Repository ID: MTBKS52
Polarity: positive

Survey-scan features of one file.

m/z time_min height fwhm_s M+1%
640.875 0.70 1.5e2 2 -
413.880 0.70 1.4e2 3 -
183.963 0.70 1.2e2 3 -
639.881 0.70 1.1e2 3 -
641.873 0.70 1.1e2 4 -
299.896 0.70 9.5e1 3 -
414.882 0.70 8.0e1 4 -
109.999 0.71 7.5e2 4 -
223.987 0.71 3.9e2 3 -
182.961 0.71 3.6e2 4 -
112.006 0.71 2.8e2 4 -
140.961 0.71 2.7e2 5 -
200.972 0.71 2.6e2 4 -
111.010 0.71 2.6e2 4 -
254.941 0.71 2.1e2 4 -
114.987 0.71 1.6e2 5 -
225.989 0.71 1.5e2 3 17
128.020 0.71 1.4e2 5 -
184.961 0.71 1.3e2 4 -
638.879 0.71 1.3e2 3 -
268.946 0.71 1.2e2 4 -
382.926 0.71 1.2e2 4 -
151.035 0.71 1.1e2 5 20
202.971 0.71 9.9e1 4 -
112.968 0.71 9.7e1 4 -
669.834 0.71 9.1e1 3 -
642.863 0.71 8.3e1 3 -
384.928 0.71 8.2e1 4 -
670.828 0.71 7.4e1 3 -
213.914 0.72 2.5e2 3 -
224.991 0.72 1.4e2 4 -
231.923 0.72 1.0e2 3 -
201.974 0.72 9.1e1 4 -
214.915 0.73 9.4e1 4 -
141.961 0.73 8.8e1 5 -
488.786 0.76 1.5e2 2 -
572.757 0.76 7.5e1 2 -
526.753 0.78 4.7e2 4 9
442.795 0.78 3.4e2 3 -
274.872 0.78 3.2e2 4 -
694.677 0.78 1.8e2 3 -
610.718 0.78 1.5e2 4 -
778.637 0.78 1.5e2 4 -
878.570 0.78 1.4e2 3 -
862.596 0.78 1.3e2 2 -
946.558 0.78 1.2e2 3 -
864.595 0.78 1.2e2 3 -
294.844 0.78 1.1e2 4 -
780.633 0.78 1.1e2 3 -
1030.518 0.78 1.0e2 3 -
696.676 0.78 9.6e1 3 -
1132.464 0.78 9.2e1 3 55
276.874 0.78 9.0e1 3 -
542.725 0.79 1.3e3 3 -
458.765 0.79 1.0e3 3 -
460.766 0.79 4.8e2 3 -
546.725 0.79 1.7e2 3 -
712.651 0.79 1.4e2 3 -
964.538 0.79 1.4e2 3 -
358.837 0.79 1.2e2 3 -
948.557 0.79 1.2e2 3 -
1124.455 0.79 7.3e1 3 -
290.842 0.79 2.5e3 4 -
122.920 0.79 1.0e3 4 -
292.845 0.79 8.5e2 3 -
544.724 0.79 7.4e2 3 -
208.884 0.79 5.7e2 3 -
124.923 0.79 2.4e2 4 -
374.808 0.79 2.3e2 2 -
796.614 0.79 1.4e2 3 -
700.635 0.79 1.2e2 2 -
616.675 0.79 1.2e2 2 -
208.970 0.81 1.0e3 2 -
175.118 0.82 1.9e2 2 -
310.823 0.83 1.7e2 3 -
348.775 0.83 1.3e2 2 -
105.110 0.83 7.8e1 3 -
174.893 0.84 2.1e2 4 -
133.060 0.84 1.4e2 3 -
130.046 0.85 4.2e2 4 -
102.054 0.85 1.3e2 3 -
147.076 0.86 2.8e2 4 -
148.058 0.87 4.7e2 4 -
215.017 0.87 1.3e2 3 -
219.025 0.88 1.3e2 5 -
138.053 0.90 3.3e2 2 -
197.009 0.90 7.7e1 2 -
293.060 0.91 4.0e2 3 -
116.068 0.91 3.2e2 3 -
263.014 0.92 4.4e2 8 -
382.078 0.94 8.2e2 5 -
543.127 0.94 6.5e2 3 20
383.077 0.94 5.9e2 4 15
325.109 0.94 4.2e2 2 -
335.062 0.94 3.5e2 2 -
723.194 0.94 3.4e2 3 29
127.038 0.94 2.6e2 3 -
343.123 0.94 2.1e2 2 -
145.048 0.94 2.0e2 4 -
1065.306 0.94 1.5e2 3 -
783.206 0.94 1.0e2 3 -
163.059 0.94 9.1e1 3 -
523.182 0.94 8.0e1 3 -
348.067 0.95 7.0e2 3 -
276.117 0.95 2.5e2 2 -
738.148 0.95 1.7e2 3 46
261.035 0.95 1.0e2 3 -
279.046 0.95 8.0e1 5 -
366.112 0.95 7.8e1 4 -
396.033 0.96 9.1e1 5 -
859.113 0.97 8.2e1 4 -
517.001 0.98 1.3e2 5 -
460.200 0.98 9.4e1 4 21
118.085 0.99 1.5e2 5 -
277.032 1.03 8.0e1 5 -
118.085 1.30 1.8e2 4 -
277.027 1.31 8.2e1 4 -
348.065 1.32 7.4e2 4 -
161.091 1.32 8.9e1 2 -
185.005 1.36 1.3e2 6 12
150.058 1.42 1.3e2 5 9
133.031 1.42 9.4e1 4 -
242.989 1.48 1.1e2 9 -
169.012 1.51 1.5e2 7 -
438.980 1.53 9.0e1 6 -
437.967 1.54 1.1e2 5 -
139.003 1.55 1.4e2 7 -
393.983 1.55 1.4e2 4 -
129.017 1.56 1.6e2 7 -
165.051 1.78 4.0e2 5 -
123.041 1.78 4.0e2 5 -
643.165 1.79 1.4e2 3 -
322.082 1.80 3.2e2 4 35
514.125 1.80 7.2e1 4 -
330.058 1.81 1.1e2 4 -
332.135 1.83 1.6e2 3 20
182.075 1.88 6.5e2 3 -
165.052 1.88 4.6e2 3 13
307.078 1.88 3.0e2 4 21
136.074 1.88 2.3e2 3 -
613.156 1.88 2.1e2 3 -
183.084 1.88 1.0e2 3 -
484.111 1.88 8.5e1 3 17
147.043 1.89 9.6e1 3 -
348.068 1.96 2.5e2 3 -
268.094 1.98 1.1e3 2 -
269.108 1.98 2.2e2 4 -
136.061 1.98 1.8e2 4 -
133.107 2.06 7.3e1 4 -
346.111 2.11 1.1e2 2 -
229.154 2.17 8.2e1 3 -
158.963 2.37 7.7e1 4 -
167.090 2.55 1.7e2 3 -
121.084 2.55 1.4e2 3 -
281.151 2.68 8.2e1 3 -
220.116 2.71 3.5e2 3 14
219.133 2.72 1.0e2 3 -
219.049 2.86 8.9e1 4 -
319.138 2.93 7.2e1 5 -
158.963 3.09 8.9e1 4 -
235.144 3.10 1.1e2 3 -
448.192 3.14 3.6e2 3 23
188.064 3.20 6.8e2 3 -
205.094 3.20 4.2e2 2 -
231.168 3.35 1.2e2 3 -
581.141 3.61 2.3e3 3 29
177.052 3.66 9.6e1 4 -
582.149 3.80 1.9e3 4 26
563.133 3.80 1.1e2 3 -
603.131 3.80 9.1e1 7 -
1161.289 3.80 8.6e1 3 69
579.133 3.80 7.8e1 4 -
580.143 3.81 1.5e2 5 -
581.138 3.81 4.7e3 5 -
245.187 3.87 8.6e1 3 -
565.146 3.89 3.2e3 3 30
547.142 3.89 8.4e1 3 -
449.105 3.92 8.4e1 3 -
665.077 3.92 7.3e1 3 -
611.152 3.93 3.8e3 3 30
664.067 3.93 9.5e1 3 -
610.146 3.93 8.6e1 3 -
245.186 4.05 1.3e2 3 18
587.132 4.06 1.3e2 4 27
566.153 4.07 2.6e3 3 24
547.138 4.07 2.5e2 3 -
1129.301 4.07 1.1e2 3 -
618.067 4.07 8.6e1 4 -
340.072 4.09 4.1e2 3 17
341.080 4.09 8.2e1 4 -
449.103 4.12 8.6e2 3 -
547.144 4.16 1.4e2 5 -
587.135 4.16 8.7e1 5 -
565.144 4.17 4.1e3 4 32
596.169 4.23 1.9e2 4 -
236.180 4.25 4.1e2 3 -
595.156 4.28 4.2e3 4 37
433.112 4.29 1.5e2 3 28
648.071 4.29 1.5e2 4 -
649.074 4.29 1.1e2 3 -
